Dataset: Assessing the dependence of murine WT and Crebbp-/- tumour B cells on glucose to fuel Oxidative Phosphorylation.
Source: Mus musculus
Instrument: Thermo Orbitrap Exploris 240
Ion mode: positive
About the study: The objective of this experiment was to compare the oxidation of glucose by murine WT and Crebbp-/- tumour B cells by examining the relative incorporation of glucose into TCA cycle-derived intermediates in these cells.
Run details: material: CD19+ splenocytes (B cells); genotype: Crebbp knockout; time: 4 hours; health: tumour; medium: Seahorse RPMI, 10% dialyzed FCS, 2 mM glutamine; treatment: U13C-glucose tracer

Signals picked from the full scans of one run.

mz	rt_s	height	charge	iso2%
714.727	667	9.8e4	-	-
195.968	667	5.8e4	-	-
194.085	667	8.3e5	-	-
467.978	667	5.6e4	-	-
714.810	669	1.4e5	-	-
714.978	669	5.4e4	-	-
212.109	672	5.8e4	-	-
604.089	672	5.5e4	-	-
212.138	676	6.5e4	-	-
243.158	676	6.4e4	-	-
621.444	677	1.8e5	-	-
344.185	678	5.9e4	-	-
194.085	679	8.5e5	-	-
133.097	679	3.0e5	-	-
116.071	679	1.7e5	-	-
354.036	682	1.6e5	-	-
212.089	686	3.4e5	-	-
212.099	686	7.4e5	-	-
194.085	689	8.3e5	-	-
118.086	689	7.6e5	-	-
103.087	690	1.1e5	-	-
85.076	690	6.0e4	-	-
217.950	691	1.9e5	-	-
621.820	692	6.1e4	-	-
621.695	693	8.7e4	-	-
176.092	694	6.2e4	-	-
382.201	695	1.7e5	-	-
202.166	695	5.3e4	-	-
194.085	696	8.0e5	-	-
523.998	698	1.5e5	-	-
397.686	699	5.3e4	-	-
212.113	700	5.5e4	-	-
212.103	702	2.6e5	-	-
370.001	702	1.0e5	-	-
212.089	703	3.6e5	-	-
212.138	703	6.3e4	-	-
212.090	705	3.3e5	-	-
255.098	705	8.5e4	-	-
212.099	713	9.1e5	-	-
194.085	714	7.8e5	-	-
246.181	714	5.9e5	1	-
261.121	714	8.2e4	-	-
709.649	715	7.9e4	1	-
348.019	717	6.5e4	-	-
220.925	719	8.2e4	-	-
212.105	722	1.5e5	-	-
194.085	723	7.7e5	-	-
239.932	725	6.7e4	-	-
212.088	726	3.5e5	-	-
621.444	726	7.7e4	-	-
193.161	726	5.7e4	-	-
194.085	729	7.6e5	-	-
212.089	730	3.9e5	-	-
147.113	731	4.3e5	1	-
358.201	731	3.2e5	1	-
250.051	733	6.2e5	-	-
130.086	733	9.4e4	-	-
461.139	733	6.6e4	-	-
97.991	735	4.5e5	-	-
193.095	735	8.0e4	-	-
447.161	736	6.2e4	-	-
405.200	737	3.4e5	1	-
421.174	737	6.9e4	-	-
621.194	739	8.6e4	-	-
194.118	740	1.1e6	-	-
194.085	740	8.1e5	-	-
176.924	741	8.7e4	-	-
389.046	741	5.6e4	-	-
828.090	742	1.2e5	-	-
238.643	743	9.6e4	-	-
212.099	749	9.7e5	1	-
709.648	749	1.1e5	-	-
119.090	750	5.4e4	-	-
193.161	751	8.0e4	-	-
175.115	752	3.8e5	-	-
295.078	752	9.0e4	-	-
157.108	752	6.8e4	-	-
175.087	752	6.0e4	-	-
212.052	752	5.9e4	-	-
311.043	753	5.6e4	-	-
176.116	754	6.2e5	1	-
197.101	754	3.8e5	-	-
597.295	754	2.2e5	1	-
116.071	754	1.8e5	-	-
219.083	754	1.1e5	-	-
368.196	754	9.3e4	-	-
317.060	754	6.4e4	-	-
194.085	755	8.9e5	-	-
130.098	755	3.6e5	-	-
212.089	755	3.5e5	-	-
158.092	755	2.0e5	-	-
254.092	755	1.2e5	-	-
174.087	755	7.0e4	-	-
212.090	756	4.1e5	-	-
276.196	756	4.0e5	1	-
127.098	756	2.2e5	-	-
252.163	756	7.8e4	-	-
175.151	756	5.8e4	-	-
212.138	759	6.4e4	-	-
291.069	760	2.1e5	-	-
175.133	760	6.2e4	-	-
275.091	760	5.6e4	-	-
621.570	764	7.1e4	-	-
212.052	764	5.7e4	-	-
161.107	768	3.5e5	-	-
194.085	770	8.3e5	-	-
198.906	770	9.5e4	-	-
193.161	771	5.3e4	-	-
171.149	773	2.9e5	-	-
123.040	773	1.3e5	-	-
103.087	774	1.4e5	-	-
98.071	774	1.3e5	-	-
85.076	774	8.3e4	-	-
828.424	775	6.2e4	-	-
242.158	778	5.9e4	-	-
828.257	780	8.2e4	-	-
194.085	782	9.6e5	-	-
118.086	782	7.6e5	-	-
212.106	782	8.9e4	-	-
405.200	788	3.5e5	-	-
502.728	789	1.3e5	-	-
97.991	790	5.2e5	-	-
212.089	794	3.6e5	-	-
212.110	795	5.5e4	-	-
193.161	797	7.0e4	-	-
194.085	798	9.0e5	-	-
212.089	799	3.5e5	-	-
139.018	799	3.1e5	-	-
710.221	799	9.1e4	-	-
445.165	800	7.1e5	-	-
621.569	800	5.3e4	-	-
503.229	801	5.6e4	-	-
122.598	802	2.2e5	-	-
251.054	802	6.5e4	-	-
261.121	803	6.4e4	-	-
212.139	803	5.3e4	-	-
212.089	804	3.3e5	-	-
244.188	809	7.3e4	-	-
101.079	810	3.5e5	-	-
301.147	810	1.0e5	-	-
161.107	811	3.2e5	-	-
512.235	811	9.8e4	-	-
421.174	811	6.2e4	-	-
212.052	812	6.4e4	-	-
98.071	814	2.9e5	-	-
139.018	815	3.1e5	-	-
461.139	815	8.1e4	-	-
193.161	816	7.7e4	-	-
215.094	817	1.6e5	-	-
97.991	818	5.2e5	-	-
171.959	818	8.2e4	-	-
827.923	819	6.6e4	-	-
304.937	819	5.8e4	-	-
252.050	819	5.7e4	-	-
212.098	820	8.5e5	-	-
250.042	823	6.7e4	-	-
274.994	824	5.7e4	-	-
212.089	825	4.2e5	-	-
193.161	828	6.7e4	-	-
621.319	829	7.6e4	-	-
240.142	832	9.6e4	-	-
212.089	834	4.5e5	-	-
193.161	836	7.0e4	-	-
511.733	838	2.1e5	-	-
212.090	839	2.6e5	-	-
198.124	839	9.7e4	-	-
343.164	839	6.9e4	-	-
212.098	840	8.1e5	-	-
407.192	842	5.5e4	-	-
175.133	842	5.4e4	-	-
219.971	844	5.4e4	-	-
233.968	847	5.3e4	-	-
95.061	848	1.1e6	-	-
212.089	848	3.5e5	-	-
212.138	848	5.8e4	-	-
300.195	851	1.4e5	-	-
194.085	852	9.7e5	-	-
128.082	852	1.5e5	-	-
193.095	852	9.1e4	-	-
101.095	853	6.8e4	-	-
397.686	854	9.3e4	-	-
351.938	854	7.3e4	-	-
290.035	857	2.0e5	-	-
214.102	857	8.8e4	-	-
212.052	858	5.7e4	-	-
97.991	860	4.7e5	-	-
212.089	860	3.8e5	-	-
194.085	861	8.5e5	-	-
273.960	864	7.4e4	-	-
250.051	865	6.1e5	-	-
212.089	865	3.9e5	-	-
197.017	865	9.0e4	-	-
198.001	865	8.5e4	-	-
212.138	866	5.9e4	-	-
119.040	866	5.6e4	-	-
97.991	867	4.8e5	-	-
215.094	867	1.5e5	1	-
98.071	867	1.4e5	-	-
194.085	870	8.3e5	-	-
406.189	871	7.4e5	-	-
